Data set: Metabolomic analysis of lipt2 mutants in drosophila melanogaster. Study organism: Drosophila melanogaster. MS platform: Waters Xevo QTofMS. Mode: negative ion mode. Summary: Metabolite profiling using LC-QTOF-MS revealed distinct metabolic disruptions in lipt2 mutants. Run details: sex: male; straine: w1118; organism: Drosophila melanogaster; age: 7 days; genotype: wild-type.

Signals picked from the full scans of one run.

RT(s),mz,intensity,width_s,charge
809,128.961,4.3e1,10,-
811,158.988,3.5e1,4,-
812,191.034,3.9e1,9,-
822,128.958,5.0e1,45,-
823,158.989,3.8e1,8,-
834,127.001,1.3e2,174,-
835,158.990,4.5e1,29,-
839,397.308,5.4e1,7,-
840,373.262,7.1e1,8,-
840,383.292,4.6e1,6,-
842,153.055,6.1e1,4,-
842,128.959,3.5e1,24,-
843,156.101,4.6e1,6,-
843,181.073,3.5e1,9,-
847,241.158,4.3e1,4,-
848,127.076,3.6e1,6,-
851,435.108,1.0e2,3,-
851,242.143,5.0e1,3,-
851,200.095,3.5e1,5,-
853,230.142,4.8e1,4,-
854,181.072,3.3e1,7,-
855,242.139,1.5e2,4,-
857,258.137,8.0e1,4,-
857,226.144,3.3e2,3,-
857,159.045,1.5e2,6,1
857,73.030,1.2e2,3,-
857,101.024,6.0e1,4,-
859,96.969,4.5e1,4,-
859,267.101,2.5e2,4,-
859,181.072,3.7e1,11,-
859,129.091,3.6e1,6,-
862,241.153,6.3e1,3,-
862,182.990,3.7e1,21,-
863,185.118,1.4e2,3,-
865,156.103,3.8e1,6,-
866,269.139,9.5e1,4,-
868,318.906,1.3e2,3,-
868,208.103,1.1e2,4,-
868,316.907,9.0e1,3,-
869,229.145,4.9e1,5,-
